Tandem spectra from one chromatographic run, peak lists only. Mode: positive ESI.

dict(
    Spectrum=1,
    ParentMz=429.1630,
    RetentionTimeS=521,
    peakList={98.986: 175, 98.992: 113, 135.077: 73, 149.100: 61, 167.118: 100, 217.157: 177, 227.143: 266, 245.147: 139, 245.159: 834, 246.162: 146, 255.132: 134, 259.170: 134, 273.145: 269, 273.155: 496, 274.151: 139, 277.168: 99, 277.180: 204, 277.189: 63, 278.181: 62, 290.147: 72, 301.152: 73, 305.176: 999, 313.176: 64, 315.168: 66, 333.169: 264, 334.178: 116, 337.216: 79, 386.232: 73}
)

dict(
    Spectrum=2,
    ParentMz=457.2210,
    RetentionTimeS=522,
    peakList={217.161: 67, 219.189: 65, 227.156: 140, 245.151: 539, 246.157: 59, 250.115: 86, 255.138: 83, 256.147: 61, 273.149: 546, 273.166: 163, 274.159: 147, 277.162: 71, 277.179: 464, 287.166: 81, 291.281: 92, 292.282: 71, 294.283: 127, 305.175: 999, 305.196: 194, 306.182: 116, 315.160: 54, 333.174: 328, 337.196: 69, 337.213: 72, 383.177: 61, 401.199: 152, 402.199: 54, 428.221: 72}
)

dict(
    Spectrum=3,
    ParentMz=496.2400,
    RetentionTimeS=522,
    peakList={361.690: 389, 444.237: 167, 455.238: 170, 456.236: 999, 456.263: 237, 461.256: 163}
)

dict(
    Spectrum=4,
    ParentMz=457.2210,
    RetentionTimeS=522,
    peakList={135.082: 60, 149.136: 79, 217.163: 146, 217.176: 57, 227.147: 81, 228.149: 62, 231.147: 62, 245.154: 608, 246.158: 75, 255.142: 157, 259.172: 52, 273.151: 824, 274.154: 59, 274.168: 56, 277.180: 667, 277.230: 69, 278.184: 75, 278.199: 83, 294.279: 131, 301.143: 91, 305.174: 999, 306.177: 65, 333.171: 205, 347.194: 103, 385.287: 90, 401.193: 139, 428.223: 98, 429.222: 84}
)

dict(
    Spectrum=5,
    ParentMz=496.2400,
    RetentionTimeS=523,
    peakList={456.238: 999}
)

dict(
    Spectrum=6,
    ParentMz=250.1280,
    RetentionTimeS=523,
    peakList={81.068: 45, 93.062: 39, 95.084: 44, 107.087: 81, 109.103: 69, 121.096: 39, 121.106: 73, 131.093: 47, 135.118: 94, 138.092: 40, 163.153: 40, 181.094: 62, 195.086: 55, 206.103: 47, 207.105: 297, 208.109: 75, 208.120: 54, 220.112: 225, 221.120: 976, 222.127: 539, 223.137: 112, 232.169: 45, 234.122: 57, 234.130: 43, 234.142: 64, 235.134: 999, 235.149: 230, 236.137: 158}
)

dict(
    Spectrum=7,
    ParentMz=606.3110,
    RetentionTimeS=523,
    peakList={91.060: 437, 130.094: 737, 133.074: 437, 161.105: 437, 177.109: 549, 189.055: 437, 202.173: 487, 206.091: 712, 218.148: 412, 254.157: 412, 291.144: 700, 295.259: 562, 305.181: 450, 333.224: 475, 342.993: 587, 351.180: 999, 396.270: 562, 413.270: 850, 433.267: 475, 442.291: 965, 442.304: 498, 443.297: 462, 463.198: 800, 481.318: 712, 526.201: 437, 540.294: 462, 561.235: 687, 568.272: 850}
)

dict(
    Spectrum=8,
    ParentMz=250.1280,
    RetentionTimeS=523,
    peakList={93.071: 32, 93.079: 42, 95.089: 42, 119.091: 42, 121.101: 63, 163.121: 35, 194.095: 34, 207.103: 107, 220.117: 79, 221.120: 497, 222.128: 350, 222.149: 78, 234.128: 114, 235.136: 999, 236.145: 115}
)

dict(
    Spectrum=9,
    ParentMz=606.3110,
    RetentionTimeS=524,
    peakList={83.088: 414, 123.119: 402, 133.083: 377, 163.061: 390, 163.069: 487, 213.114: 353, 248.142: 597, 249.131: 475, 270.057: 365, 287.124: 500, 314.142: 901, 321.136: 500, 329.845: 694, 367.045: 438, 367.121: 438, 413.166: 438, 424.204: 414, 439.305: 402, 442.306: 731, 443.127: 463, 443.300: 377, 459.768: 548, 478.251: 390, 508.266: 377, 526.355: 463, 532.256: 584, 560.257: 731, 575.239: 999}
)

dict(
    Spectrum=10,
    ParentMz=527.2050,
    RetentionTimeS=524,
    peakList={109.104: 702, 133.091: 381, 144.107: 856, 198.152: 868, 208.170: 488, 260.170: 404, 263.169: 404, 287.133: 797, 294.214: 464, 304.191: 999, 315.282: 535, 317.207: 500, 326.183: 619, 361.164: 393, 362.278: 452, 387.209: 464, 390.197: 500, 391.096: 428, 395.180: 393, 397.996: 547, 445.149: 822, 453.183: 464, 482.265: 464, 484.276: 404, 487.186: 464, 491.290: 511, 509.397: 381, 510.359: 404}
)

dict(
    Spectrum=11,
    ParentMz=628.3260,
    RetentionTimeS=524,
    peakList={105.070: 206, 119.094: 246, 143.106: 386, 167.142: 201, 180.123: 321, 213.169: 206, 224.173: 361, 243.139: 236, 245.089: 281, 254.178: 661, 268.186: 186, 275.109: 186, 309.144: 181, 323.189: 271, 347.161: 255, 375.273: 226, 391.197: 201, 418.291: 411, 423.188: 196, 425.236: 216, 441.231: 196, 457.953: 191, 465.286: 344, 465.301: 999, 465.434: 196, 531.309: 246, 541.328: 211, 606.315: 296}
)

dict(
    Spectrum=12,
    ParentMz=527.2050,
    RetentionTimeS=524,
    peakList={89.065: 415, 105.079: 415, 117.075: 370, 121.077: 999, 121.098: 370, 134.099: 415, 144.039: 382, 197.171: 415, 217.127: 808, 231.225: 910, 233.103: 370, 235.104: 752, 253.126: 382, 258.199: 629, 263.121: 449, 274.128: 472, 315.176: 786, 320.074: 348, 321.138: 494, 328.201: 348, 338.224: 404, 346.279: 427, 385.706: 370, 393.085: 404, 406.239: 606, 425.194: 348, 433.176: 404, 489.260: 449}
)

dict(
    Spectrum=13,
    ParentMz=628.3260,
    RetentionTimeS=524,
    peakList={89.062: 446, 98.097: 592, 136.085: 320, 149.091: 349, 155.116: 407, 184.131: 349, 212.164: 378, 248.986: 398, 256.170: 466, 279.149: 339, 280.123: 330, 321.138: 456, 338.039: 456, 342.236: 514, 349.202: 563, 359.168: 436, 411.667: 349, 418.305: 388, 458.187: 495, 464.361: 456, 465.279: 519, 465.298: 572, 474.216: 349, 476.503: 999, 476.709: 524, 494.671: 466, 569.284: 417, 593.296: 436}
)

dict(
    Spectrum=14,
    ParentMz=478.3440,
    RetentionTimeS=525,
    peakList={150.128: 146, 314.248: 999, 315.252: 205}
)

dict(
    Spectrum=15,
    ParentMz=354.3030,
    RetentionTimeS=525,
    peakList={161.096: 34, 212.239: 999, 213.243: 129, 272.260: 98, 294.317: 199}
)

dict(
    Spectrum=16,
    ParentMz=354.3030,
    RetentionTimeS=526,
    peakList={93.070: 47, 95.087: 39, 175.075: 37, 187.110: 40, 189.091: 51, 212.237: 999, 213.243: 49, 254.870: 60, 272.252: 55, 272.265: 65, 294.318: 225, 315.196: 43}
)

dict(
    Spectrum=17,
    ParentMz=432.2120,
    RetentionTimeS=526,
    peakList={102.055: 135, 120.070: 69, 173.095: 59, 189.130: 70, 209.134: 76, 211.151: 83, 224.091: 122, 227.145: 89, 227.179: 129, 239.108: 111, 239.181: 138, 249.166: 70, 252.089: 71, 267.177: 275, 269.190: 118, 277.159: 529, 278.161: 86, 278.171: 61, 287.201: 254, 295.172: 999, 296.170: 157, 368.227: 80, 386.232: 122, 386.252: 110, 396.211: 108, 414.226: 340, 414.250: 62, 415.237: 81}
)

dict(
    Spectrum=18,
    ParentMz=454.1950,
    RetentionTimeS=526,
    peakList={142.047: 56, 309.184: 319, 310.190: 50, 335.161: 32, 353.175: 999, 354.168: 64, 354.181: 132, 392.219: 139, 393.229: 67, 410.197: 157, 436.216: 77}
)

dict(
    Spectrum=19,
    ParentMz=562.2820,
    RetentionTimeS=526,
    peakList={229.161: 999}
)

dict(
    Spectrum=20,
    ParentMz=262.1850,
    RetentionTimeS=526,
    peakList={82.066: 537, 91.050: 417, 95.085: 504, 105.070: 592, 106.034: 472, 108.081: 472, 115.059: 439, 121.105: 943, 124.112: 493, 130.051: 493, 133.104: 472, 134.102: 999, 147.079: 581, 147.119: 603, 161.096: 395, 164.107: 603, 175.149: 559, 192.092: 998, 206.144: 603, 206.163: 340, 218.994: 384, 219.112: 395, 232.111: 581, 234.130: 515, 235.066: 449, 246.133: 570, 247.138: 647, 258.928: 449}
)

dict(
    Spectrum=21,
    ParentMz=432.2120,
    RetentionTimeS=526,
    peakList={102.055: 88, 105.071: 106, 120.066: 108, 145.101: 66, 157.103: 59, 159.119: 65, 161.135: 75, 211.109: 66, 224.094: 140, 225.130: 67, 227.180: 182, 239.179: 106, 249.165: 127, 251.181: 65, 267.175: 287, 268.181: 90, 269.188: 67, 277.160: 680, 278.172: 64, 285.186: 61, 287.202: 322, 288.204: 65, 295.170: 999, 296.174: 151, 386.236: 188, 396.212: 89, 414.229: 365, 415.232: 141}
)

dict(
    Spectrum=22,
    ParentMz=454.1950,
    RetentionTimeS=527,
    peakList={309.184: 345, 310.186: 56, 353.172: 999, 354.179: 168, 392.220: 161, 410.197: 183, 411.197: 64, 436.200: 37, 436.220: 45}
)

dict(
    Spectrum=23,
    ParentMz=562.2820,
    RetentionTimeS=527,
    peakList={398.269: 917, 415.146: 735, 545.352: 999}
)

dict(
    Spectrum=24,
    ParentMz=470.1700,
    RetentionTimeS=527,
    peakList={85.035: 999, 133.062: 578, 134.949: 505, 143.086: 433, 151.118: 397, 155.113: 385, 159.121: 433, 174.098: 710, 190.083: 602, 205.086: 770, 208.122: 421, 214.018: 361, 242.128: 421, 259.170: 457, 276.090: 662, 292.176: 578, 331.137: 903, 347.128: 614, 348.731: 445, 355.082: 433, 371.299: 361, 385.196: 445, 400.285: 361, 417.266: 373, 422.673: 409, 428.220: 734, 452.250: 433, 453.341: 385}
)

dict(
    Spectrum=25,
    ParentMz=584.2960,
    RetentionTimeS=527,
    peakList={149.098: 628, 205.131: 999, 287.139: 628, 326.245: 941, 462.245: 628, 480.243: 709, 544.298: 616}
)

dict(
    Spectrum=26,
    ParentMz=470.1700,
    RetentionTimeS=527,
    peakList={149.135: 472, 151.106: 348, 156.141: 337, 165.097: 606, 171.122: 337, 178.935: 707, 180.144: 988, 215.053: 643, 221.138: 420, 233.079: 674, 259.159: 517, 271.249: 325, 290.187: 438, 299.183: 339, 305.237: 730, 306.259: 460, 307.129: 404, 330.149: 404, 344.141: 415, 345.125: 382, 347.124: 999, 381.148: 382, 385.198: 382, 427.305: 325, 429.359: 337, 442.393: 370, 452.253: 602, 468.179: 325}
)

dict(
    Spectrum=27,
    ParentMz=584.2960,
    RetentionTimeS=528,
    peakList={544.277: 999}
)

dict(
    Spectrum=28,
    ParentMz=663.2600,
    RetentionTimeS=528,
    peakList={141.174: 33, 186.125: 32, 207.064: 34, 226.126: 40, 293.137: 36, 296.183: 40, 301.113: 49, 333.203: 38, 343.132: 999, 343.243: 46, 344.140: 127, 347.226: 34, 357.072: 34, 358.179: 54, 369.239: 59, 377.235: 34, 385.140: 31, 389.201: 31, 417.185: 55, 457.319: 81, 500.333: 36, 517.501: 33, 580.878: 51, 650.663: 39}
)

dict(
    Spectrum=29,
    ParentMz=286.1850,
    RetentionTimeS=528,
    peakList={77.004: 268, 94.083: 227, 105.080: 245, 107.054: 181, 107.085: 321, 109.069: 280, 133.101: 274, 134.103: 288, 135.122: 227, 142.060: 175, 144.079: 315, 159.047: 175, 162.091: 999, 169.104: 251, 171.084: 192, 186.096: 297, 200.150: 257, 201.146: 255, 201.155: 187, 228.177: 204, 229.188: 233, 230.196: 179, 231.145: 181, 241.198: 175, 242.196: 268, 245.111: 321, 254.118: 297, 268.178: 251}
)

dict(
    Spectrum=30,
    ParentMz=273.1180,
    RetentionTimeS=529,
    peakList={129.071: 64, 141.072: 100, 143.084: 203, 147.129: 59, 153.066: 116, 155.093: 53, 157.097: 78, 160.117: 70, 165.065: 65, 167.091: 101, 169.099: 290, 169.108: 131, 170.105: 101, 171.085: 103, 171.094: 77, 171.126: 77, 175.111: 63, 175.140: 68, 180.094: 119, 181.099: 81, 185.137: 412, 186.136: 59, 195.118: 999, 196.122: 129, 197.131: 134, 213.128: 292, 214.145: 62, 259.135: 83}
)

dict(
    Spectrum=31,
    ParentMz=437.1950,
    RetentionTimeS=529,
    peakList={84.086: 230, 143.088: 191, 153.095: 178, 156.084: 283, 163.115: 158, 166.131: 408, 174.096: 204, 176.140: 217, 180.183: 217, 184.117: 184, 194.169: 329, 203.100: 210, 210.085: 999, 219.131: 164, 220.037: 164, 228.161: 296, 255.112: 309, 255.139: 171, 275.120: 164, 323.164: 217, 332.122: 171, 337.112: 335, 347.220: 178, 355.130: 480, 390.298: 217, 391.166: 171, 403.216: 171, 420.206: 309}
)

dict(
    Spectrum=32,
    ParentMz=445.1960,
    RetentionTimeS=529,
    peakList={83.086: 244, 131.087: 333, 149.098: 349, 195.180: 422, 263.160: 325, 266.287: 341, 281.204: 268, 282.064: 284, 285.098: 308, 322.136: 999, 322.147: 489, 323.127: 452, 323.140: 651, 334.137: 268, 341.313: 268, 344.197: 235, 359.160: 463, 363.154: 399, 363.171: 543, 371.197: 317, 371.216: 276, 385.197: 252, 386.222: 235, 387.203: 422, 388.203: 325, 402.282: 276, 404.184: 373, 405.224: 252}
)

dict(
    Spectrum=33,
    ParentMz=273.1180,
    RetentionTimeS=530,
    peakList={105.072: 36, 129.069: 31, 133.098: 34, 142.085: 30, 143.081: 51, 143.088: 71, 154.077: 54, 155.084: 62, 165.066: 48, 165.074: 63, 166.072: 62, 169.100: 218, 171.073: 68, 171.085: 117, 180.091: 90, 180.101: 151, 181.106: 45, 185.132: 256, 195.118: 999, 196.125: 210, 197.143: 66, 203.174: 31, 213.122: 114, 213.132: 194, 214.135: 48, 223.112: 83, 259.132: 35}
)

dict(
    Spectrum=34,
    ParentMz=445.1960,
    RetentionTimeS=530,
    peakList={83.087: 445, 105.076: 541, 121.114: 409, 123.076: 397, 138.067: 602, 151.114: 517, 174.130: 397, 195.061: 614, 197.101: 397, 233.146: 445, 262.183: 517, 273.112: 602, 277.138: 469, 282.214: 686, 286.695: 397, 321.157: 397, 322.135: 710, 323.135: 999, 338.122: 541, 357.278: 397, 359.150: 530, 363.163: 590, 389.202: 938, 400.247: 530, 404.205: 773, 405.035: 951, 426.346: 843, 437.253: 722}
)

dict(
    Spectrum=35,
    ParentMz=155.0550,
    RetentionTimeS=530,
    peakList={75.014: 30, 102.041: 30, 103.059: 30, 113.041: 57, 114.049: 39, 115.055: 999, 116.055: 32, 116.066: 32, 126.042: 35, 126.052: 39, 127.054: 942, 127.914: 30, 128.062: 742, 129.068: 463, 129.075: 183, 130.967: 39, 141.069: 30, 150.046: 89, 151.059: 39, 152.023: 54, 152.062: 240, 152.073: 141, 153.072: 830}
)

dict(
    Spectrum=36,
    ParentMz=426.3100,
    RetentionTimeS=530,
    peakList={107.052: 66, 156.175: 999, 262.219: 789, 263.221: 102}
)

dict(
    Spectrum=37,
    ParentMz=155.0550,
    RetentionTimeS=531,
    peakList={50.018: 70, 75.024: 39, 77.033: 34, 77.041: 128, 89.031: 48, 101.042: 37, 102.043: 36, 115.054: 734, 115.063: 138, 127.054: 805, 128.063: 990, 129.069: 371, 139.057: 31, 140.057: 57, 141.056: 45, 141.072: 58, 152.066: 409, 153.070: 999}
)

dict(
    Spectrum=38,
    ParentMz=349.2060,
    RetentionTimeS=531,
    peakList={99.082: 170, 131.082: 170, 135.083: 353, 151.145: 164, 158.093: 209, 161.142: 216, 183.116: 222, 193.966: 222, 203.145: 477, 214.144: 307, 223.065: 222, 226.022: 164, 226.115: 196, 229.133: 196, 239.098: 373, 239.165: 177, 242.114: 281, 248.004: 203, 250.217: 327, 266.096: 268, 268.093: 170, 269.201: 249, 289.279: 190, 308.185: 164, 322.095: 170, 322.188: 373, 343.122: 177, 349.205: 999}
)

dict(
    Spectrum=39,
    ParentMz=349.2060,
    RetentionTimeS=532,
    peakList={133.103: 459, 137.021: 302, 147.027: 336, 167.150: 414, 179.146: 336, 181.102: 313, 183.131: 392, 185.213: 403, 187.073: 526, 189.022: 313, 191.103: 414, 197.084: 459, 213.130: 347, 215.107: 369, 229.124: 940, 255.049: 739, 257.113: 358, 257.133: 392, 261.158: 302, 268.201: 414, 273.172: 403, 277.191: 694, 279.119: 336, 291.146: 425, 291.163: 594, 303.182: 560, 308.210: 336, 349.210: 999}
)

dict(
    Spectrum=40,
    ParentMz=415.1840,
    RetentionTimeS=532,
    peakList={67.058: 175, 105.101: 266, 135.121: 494, 136.049: 202, 159.084: 181, 164.079: 346, 188.162: 218, 191.108: 255, 193.090: 526, 196.139: 191, 197.053: 175, 203.108: 500, 205.160: 202, 231.138: 999, 231.162: 181, 232.148: 250, 264.122: 260, 273.150: 393, 291.156: 579, 312.131: 186, 319.158: 213, 334.281: 319, 356.270: 250, 357.201: 197, 370.320: 181, 371.286: 181, 374.164: 223, 398.185: 234}
)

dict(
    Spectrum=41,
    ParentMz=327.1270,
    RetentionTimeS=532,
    peakList={100.076: 999, 226.097: 218, 227.105: 92, 310.308: 161, 310.321: 55}
)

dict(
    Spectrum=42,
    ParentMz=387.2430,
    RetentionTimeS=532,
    peakList={142.150: 33, 224.239: 999, 305.886: 54, 306.226: 48, 331.137: 43, 346.120: 36}
)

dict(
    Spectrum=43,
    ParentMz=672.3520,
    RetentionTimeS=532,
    peakList={146.096: 682, 162.111: 444, 190.141: 428, 193.044: 428, 207.126: 603, 219.174: 698, 220.096: 587, 252.200: 571, 275.120: 492, 290.115: 476, 295.170: 460, 378.327: 999, 380.125: 571, 380.231: 555, 445.185: 587, 447.239: 761, 460.262: 428, 467.247: 539, 507.230: 476, 508.301: 444, 508.974: 476, 569.024: 650, 574.216: 777, 604.273: 872, 631.321: 603, 631.341: 444, 636.262: 444, 659.033: 508}
)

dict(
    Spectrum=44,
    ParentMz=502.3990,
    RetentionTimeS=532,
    peakList={134.067: 39, 177.096: 43, 179.984: 37, 189.132: 34, 207.105: 34, 273.144: 35, 278.151: 35, 285.159: 48, 289.144: 79, 310.129: 37, 317.133: 62, 337.232: 54, 338.125: 112, 338.240: 36, 338.306: 999, 339.252: 63, 339.297: 39, 339.310: 68, 339.325: 132, 345.171: 45, 349.169: 89, 363.188: 40, 442.279: 56, 442.412: 42, 443.176: 33, 459.263: 38, 461.219: 46, 467.194: 34}
)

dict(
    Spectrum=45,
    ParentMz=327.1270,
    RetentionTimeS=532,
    peakList={100.076: 999, 226.096: 296, 227.103: 119, 310.311: 185}
)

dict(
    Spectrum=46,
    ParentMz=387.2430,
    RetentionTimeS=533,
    peakList={97.027: 44, 100.081: 37, 146.109: 35, 196.179: 37, 222.222: 47, 224.237: 999, 305.123: 62, 305.892: 64, 342.198: 43, 343.254: 44, 347.156: 49, 347.203: 40, 357.192: 37, 380.768: 41}
)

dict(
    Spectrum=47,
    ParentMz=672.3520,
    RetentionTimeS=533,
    peakList={109.097: 309, 121.068: 330, 127.044: 422, 157.123: 350, 184.215: 999, 265.202: 618, 286.217: 391, 306.174: 299, 328.143: 319, 344.252: 638, 411.219: 288, 412.989: 309, 421.147: 340, 427.940: 299, 436.269: 288, 467.367: 340, 509.153: 330, 509.347: 299, 538.334: 968, 548.667: 340, 568.310: 474, 580.361: 371, 586.246: 505, 593.282: 618, 615.348: 484, 645.260: 340, 654.018: 340, 654.453: 546}
)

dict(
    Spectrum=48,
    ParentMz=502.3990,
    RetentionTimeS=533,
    peakList={79.059: 73, 121.107: 92, 125.096: 81, 161.142: 106, 225.091: 70, 230.105: 73, 250.201: 135, 252.278: 91, 263.133: 114, 271.134: 77, 275.141: 81, 289.141: 75, 289.152: 81, 291.108: 124, 299.172: 91, 317.139: 166, 332.713: 149, 338.253: 77, 338.304: 999, 339.312: 108, 346.178: 81, 349.165: 85, 379.110: 207, 381.177: 120, 446.178: 83, 458.229: 75, 462.241: 77, 467.240: 77}
)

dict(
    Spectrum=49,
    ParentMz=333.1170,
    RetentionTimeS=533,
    peakList={98.100: 999, 109.066: 428, 119.084: 888, 121.101: 586, 126.086: 396, 135.100: 396, 136.107: 697, 143.086: 444, 147.119: 507, 154.098: 888, 156.178: 618, 168.177: 682, 184.210: 539, 192.184: 428, 210.153: 571, 213.135: 460, 234.118: 729, 251.135: 460, 255.104: 888, 269.222: 444, 273.148: 475, 276.095: 757, 286.073: 444, 291.178: 691, 293.190: 682, 293.206: 475, 315.093: 475, 315.225: 412}
)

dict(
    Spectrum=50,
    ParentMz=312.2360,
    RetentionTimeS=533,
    peakList={88.080: 999, 102.092: 364, 131.091: 571, 134.105: 385, 160.090: 385, 212.137: 442, 212.148: 414, 223.108: 378, 272.208: 428}
)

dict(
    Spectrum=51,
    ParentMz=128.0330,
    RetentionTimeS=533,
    peakList={78.047: 180, 102.047: 999, 103.049: 46, 126.046: 64}
)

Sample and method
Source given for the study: cover crops
Preparation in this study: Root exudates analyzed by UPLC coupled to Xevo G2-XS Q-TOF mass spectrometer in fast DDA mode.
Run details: material: root exudate
Study: CoverCrop RootExudates LCMS/MS DDA
Accession: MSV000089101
